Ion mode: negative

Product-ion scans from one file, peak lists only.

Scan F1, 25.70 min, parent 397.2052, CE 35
#MZ, norm. int.
378.309, 100
334.319, 36
267.124, 26
379.312, 19
352.330, 7
335.322, 6
333.316, 3

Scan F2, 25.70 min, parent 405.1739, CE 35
#MZ, norm. int.
387.163, 100
369.153, 71
388.165, 22
294.056, 18
370.155, 12
343.301, 11
387.290, 9
361.184, 9
343.173, 6
276.046, 5
367.137, 5
253.054, 4
361.311, 3

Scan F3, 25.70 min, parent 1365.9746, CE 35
#MZ, norm. int.
1205.958, 100
1105.964, 17
1206.962, 17
1106.971, 3

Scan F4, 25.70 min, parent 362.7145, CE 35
#MZ, norm. int.
318.980, 100
319.300, 12
344.865, 8
263.129, 7
265.145, 7
345.171, 6
266.148, 5
249.113, 5
362.714, 5
255.233, 5
319.265, 4
251.129, 4
345.280, 4
319.192, 4
281.139, 3
318.289, 3

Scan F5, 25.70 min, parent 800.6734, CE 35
#MZ, norm. int.
800.670, 100
740.572, 2
728.591, 2
729.598, 2
740.515, 1
449.315, 1
309.280, 1
740.566, 1
741.573, 1
450.317, 1
575.505, 1
711.589, 1
365.270, 1
532.925, 1
281.248, 1
490.331, 1
638.609, 1

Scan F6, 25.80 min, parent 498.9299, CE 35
#MZ, norm. int.
498.930, 100
418.973, 6
168.990, 3
481.367, 2
218.986, 1
463.342, 1
437.378, 1
303.233, 1
229.948, 1
480.376, 1
279.945, 1

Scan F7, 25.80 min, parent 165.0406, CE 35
#MZ, norm. int.
149.009, 100
150.008, 5
121.029, 5

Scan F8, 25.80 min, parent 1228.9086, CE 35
#MZ, norm. int.
445.332, 100
768.552, 43
446.335, 20
769.556, 13
1169.835, 3

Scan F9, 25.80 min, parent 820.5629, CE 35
#MZ, norm. int.
770.569, 100
771.573, 29

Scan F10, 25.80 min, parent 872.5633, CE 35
#MZ, norm. int.
811.672, 100
812.677, 81
741.606, 50
813.663, 39
826.676, 33
812.534, 23
804.575, 19
567.293, 10
820.584, 9
821.586, 9
769.623, 8
822.596, 8
405.240, 7
827.680, 7
568.296, 7
813.545, 5
803.632, 5
744.553, 4

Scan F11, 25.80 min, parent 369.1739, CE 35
#MZ, norm. int.
130.087, 100
168.989, 50
218.986, 35
324.327, 12
307.300, 11
202.952, 10
325.311, 9
131.091, 7
351.290, 6
325.331, 4
324.298, 3
325.274, 3
281.249, 3

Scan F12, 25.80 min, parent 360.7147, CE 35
#MZ, norm. int.
265.145, 100
317.176, 39
343.191, 38
317.285, 37
360.714, 18
251.129, 14
343.264, 12
343.962, 11
317.250, 10
292.132, 10
235.134, 10
343.156, 9
317.210, 8
344.959, 8
316.273, 6
247.134, 6
332.270, 5
248.105, 5

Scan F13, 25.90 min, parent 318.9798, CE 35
#MZ, norm. int.
168.989, 100
251.129, 13
118.993, 8
275.238, 4
301.145, 3
275.202, 3
257.155, 3

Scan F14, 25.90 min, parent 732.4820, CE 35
#MZ, norm. int.
700.455, 100
283.264, 48
673.408, 40
508.341, 30
701.458, 29
673.528, 15
674.411, 11
284.268, 6
509.344, 5
255.233, 4
269.249, 4
490.330, 3

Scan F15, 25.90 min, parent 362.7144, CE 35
#MZ, norm. int.
318.979, 100
344.865, 18
319.300, 15
362.714, 12
263.129, 11
255.233, 8
345.171, 8
319.265, 7
319.192, 7
266.148, 6
265.145, 6
318.288, 6
345.280, 6
281.139, 5
249.113, 5
283.228, 4
318.179, 4
251.129, 4

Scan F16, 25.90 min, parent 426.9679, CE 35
#MZ, norm. int.
406.961, 100
407.964, 7

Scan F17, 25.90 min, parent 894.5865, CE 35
#MZ, norm. int.
834.564, 100
835.569, 30

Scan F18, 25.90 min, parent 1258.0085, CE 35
#MZ, norm. int.
797.653, 100
445.332, 41
798.657, 31
446.335, 7
1198.933, 5

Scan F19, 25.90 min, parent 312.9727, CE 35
#MZ, norm. int.
268.983, 100
295.228, 21
171.103, 5
269.988, 4
293.213, 3

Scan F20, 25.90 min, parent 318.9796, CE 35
#MZ, norm. int.
118.992, 100
168.989, 93
275.238, 21
136.894, 19
291.231, 13
275.201, 11
182.900, 10
251.128, 9
251.238, 9
298.977, 8
250.887, 7
268.982, 6
274.944, 5
274.154, 5
138.910, 5
275.900, 4
301.218, 4
274.789, 4

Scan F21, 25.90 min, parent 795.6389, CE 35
#MZ, norm. int.
795.640, 100
777.554, 4
776.552, 2
724.566, 2
447.300, 1

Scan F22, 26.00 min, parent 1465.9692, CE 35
#MZ, norm. int.
1305.952, 100
1205.959, 25
1306.955, 20
1105.965, 10

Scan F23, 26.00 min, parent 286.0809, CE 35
#MZ, norm. int.
112.986, 100
241.146, 95
267.196, 11
226.135, 10
239.238, 7

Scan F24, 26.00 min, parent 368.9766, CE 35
#MZ, norm. int.
168.990, 100
218.986, 72
118.993, 4

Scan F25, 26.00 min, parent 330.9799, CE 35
#MZ, norm. int.
180.989, 100
262.121, 79
313.256, 51
218.986, 40
287.274, 36
310.042, 26
287.237, 24
311.038, 19
287.201, 18
251.165, 17
118.993, 16
219.066, 15
312.038, 15
287.165, 13
194.058, 13
288.008, 11
313.180, 8
313.217, 7

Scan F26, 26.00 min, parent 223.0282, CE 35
#MZ, norm. int.
206.997, 100
223.028, 39
156.056, 27
96.960, 26
74.990, 18
207.996, 7
163.007, 5
149.009, 5
177.996, 5
208.075, 5
194.082, 5
93.001, 4

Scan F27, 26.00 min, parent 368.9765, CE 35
#MZ, norm. int.
307.300, 100
351.290, 38
168.989, 21
218.986, 14

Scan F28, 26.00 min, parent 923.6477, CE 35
#MZ, norm. int.
862.669, 100
863.671, 84
855.659, 73
795.638, 52
856.662, 19
796.644, 7
864.682, 6
856.516, 5
724.565, 3

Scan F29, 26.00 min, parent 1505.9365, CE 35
#MZ, norm. int.
1485.932, 100
1486.934, 23
1465.927, 17
943.933, 6
1293.936, 5
687.544, 5
1466.930, 4
743.606, 4
1043.928, 4
745.554, 4

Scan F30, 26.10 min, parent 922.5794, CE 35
#MZ, norm. int.
862.667, 100
861.656, 15
862.560, 14
854.590, 8
863.671, 7

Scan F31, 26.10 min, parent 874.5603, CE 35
#MZ, norm. int.
814.538, 100
815.542, 33

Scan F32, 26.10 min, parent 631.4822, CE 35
#MZ, norm. int.
560.408, 100
631.483, 67
421.283, 47
613.442, 36
449.315, 30
542.397, 30
587.466, 8
561.411, 8
403.273, 4
557.457, 4
456.279, 4

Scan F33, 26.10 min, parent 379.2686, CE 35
#MZ, norm. int.
333.263, 100
335.332, 93
263.129, 77
335.296, 48
361.202, 43
361.275, 33
253.145, 32
361.311, 31
281.139, 27
265.145, 25
317.285, 25
335.259, 24
334.319, 22
321.171, 21
335.222, 18
311.168, 17
264.132, 16
335.187, 16

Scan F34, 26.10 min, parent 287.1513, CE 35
#MZ, norm. int.
241.146, 100
242.149, 11
112.985, 3

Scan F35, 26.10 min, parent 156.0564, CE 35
#MZ, norm. int.
129.046, 100
89.024, 77
85.004, 42
89.014, 13
115.030, 3
113.060, 3

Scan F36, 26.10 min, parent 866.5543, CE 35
#MZ, norm. int.
806.531, 100
807.536, 29
806.603, 8

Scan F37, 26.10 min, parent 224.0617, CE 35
#MZ, norm. int.
96.960, 100
156.057, 6
208.976, 4
98.956, 3

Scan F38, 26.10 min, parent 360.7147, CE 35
#MZ, norm. int.
265.145, 100
343.191, 41
317.176, 20
317.285, 15
251.129, 14
292.131, 8
235.134, 8
343.156, 7
317.211, 7
247.134, 6
196.074, 5
343.263, 4
360.714, 3
259.134, 3

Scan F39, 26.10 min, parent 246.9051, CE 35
#MZ, norm. int.
180.989, 100
130.993, 24
96.960, 15
246.905, 13
79.958, 7
181.992, 3

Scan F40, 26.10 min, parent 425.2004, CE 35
#MZ, norm. int.
407.317, 100
297.244, 65
145.088, 47
326.156, 34
407.352, 30
344.223, 25
282.252, 18
363.327, 17
345.226, 16
408.320, 12
389.306, 12
406.336, 11
281.248, 11
379.322, 7
143.072, 6
363.363, 6
298.247, 6
205.160, 5

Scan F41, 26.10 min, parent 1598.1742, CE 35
#MZ, norm. int.
1538.146, 100
778.574, 82
838.595, 75
804.575, 71
744.553, 67
1539.152, 64
797.653, 37
839.598, 31
779.578, 24
805.579, 22
857.676, 20
855.592, 19
745.557, 18
795.572, 17
787.568, 14
727.549, 13
854.590, 13
794.567, 12

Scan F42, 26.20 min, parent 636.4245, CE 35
#MZ, norm. int.
464.314, 100
576.403, 27
421.272, 21
403.262, 19
465.317, 13
618.414, 6
577.406, 4
561.487, 4
617.479, 3

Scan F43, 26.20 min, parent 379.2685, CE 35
#MZ, norm. int.
333.263, 100
335.332, 87
351.363, 46
335.297, 32
361.275, 28
335.260, 18
263.129, 17
311.168, 16
317.285, 16
361.311, 14
336.335, 14
334.265, 14
334.319, 11
333.315, 11
352.366, 11
361.203, 11
281.248, 10
227.130, 9

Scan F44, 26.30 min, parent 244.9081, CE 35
#MZ, norm. int.
203.049, 100
244.908, 85
180.989, 42
209.939, 9
174.970, 9
154.051, 8
202.065, 7
159.023, 6
80.965, 5
185.117, 3

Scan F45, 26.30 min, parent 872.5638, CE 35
#MZ, norm. int.
812.572, 100
811.569, 82
812.669, 72
811.665, 65
804.578, 24
567.293, 19
741.608, 18
405.243, 13
821.588, 13
820.585, 13
813.573, 11
269.251, 9
568.297, 8
699.497, 8
794.571, 7
758.570, 6
303.235, 6
822.597, 6

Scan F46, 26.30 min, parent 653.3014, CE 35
#MZ, norm. int.
447.134, 100
285.126, 40
448.137, 10
635.487, 5
417.123, 5
591.440, 4
623.290, 4

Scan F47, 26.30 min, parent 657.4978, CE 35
#MZ, norm. int.
586.424, 100
447.299, 81
657.498, 39
568.413, 27
587.427, 11
481.297, 9
429.288, 6
448.302, 5
577.373, 4
227.201, 3

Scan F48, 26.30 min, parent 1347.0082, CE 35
#MZ, norm. int.
537.415, 100
538.419, 20
794.568, 13
519.405, 7
795.570, 4
475.414, 3

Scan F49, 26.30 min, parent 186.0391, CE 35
#MZ, norm. int.
168.028, 100
166.033, 56
184.043, 27
142.944, 5
125.097, 5

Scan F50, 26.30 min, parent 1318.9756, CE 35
#MZ, norm. int.
537.415, 100
538.419, 20
766.538, 11
519.405, 7
510.253, 4
475.415, 3

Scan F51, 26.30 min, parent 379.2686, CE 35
#MZ, norm. int.
335.157, 100
335.189, 39
335.332, 38
361.168, 23
333.263, 21
336.160, 17
263.129, 10
351.363, 9
336.193, 6
336.336, 6
335.297, 5
317.178, 5
361.202, 4
361.274, 4
114.934, 4
361.311, 4
362.172, 4
343.158, 4

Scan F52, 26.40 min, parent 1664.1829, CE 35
#MZ, norm. int.
794.568, 100
854.589, 98
1604.161, 42
1605.164, 38
855.592, 34
795.572, 27
1614.168, 4
1615.171, 4

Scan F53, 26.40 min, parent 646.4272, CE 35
#MZ, norm. int.
364.172, 100
616.603, 16
390.375, 11
365.175, 11
614.588, 7
392.390, 6
627.521, 6
628.523, 4
365.342, 4
281.249, 4
364.358, 4

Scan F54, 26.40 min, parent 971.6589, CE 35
#MZ, norm. int.
433.236, 100
434.240, 12

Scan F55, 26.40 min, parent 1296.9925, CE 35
#MZ, norm. int.
537.415, 100
538.419, 22
744.552, 13
519.405, 8
745.556, 4

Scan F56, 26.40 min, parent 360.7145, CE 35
#MZ, norm. int.
265.145, 100
317.176, 44
360.714, 41
343.191, 28
343.961, 27
344.959, 19
317.285, 18
235.134, 14
251.129, 13
343.264, 9
292.132, 9
248.105, 7
317.212, 7
332.270, 7
316.273, 6
343.155, 6
317.249, 6
247.134, 5

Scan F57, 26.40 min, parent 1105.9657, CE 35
#MZ, norm. int.
1085.958, 100
1086.962, 16
1065.952, 10
893.958, 4
643.955, 4
743.947, 4

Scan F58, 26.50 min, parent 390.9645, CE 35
#MZ, norm. int.
346.974, 100
230.986, 50
280.983, 43
347.332, 14
373.311, 9
346.319, 9
255.233, 8
373.223, 7
324.973, 5
263.129, 5
347.296, 5
311.223, 5
281.139, 5
283.264, 5
347.978, 4
134.988, 4

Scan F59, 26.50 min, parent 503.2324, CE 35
#MZ, norm. int.
485.221, 100
488.208, 100
486.225, 34
250.950, 30
489.210, 23
235.927, 16
249.942, 15
467.211, 12
217.916, 12
234.955, 11
232.939, 10
279.233, 10
220.903, 9
485.362, 7
459.384, 6
473.221, 5
485.400, 3

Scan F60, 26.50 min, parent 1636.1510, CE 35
#MZ, norm. int.
794.568, 100
854.589, 93
1577.133, 89
766.537, 83
826.559, 78
855.592, 56
795.572, 53
827.562, 49
767.541, 44
1576.129, 28
1578.137, 14
828.567, 8
768.547, 7
856.596, 5
796.577, 3
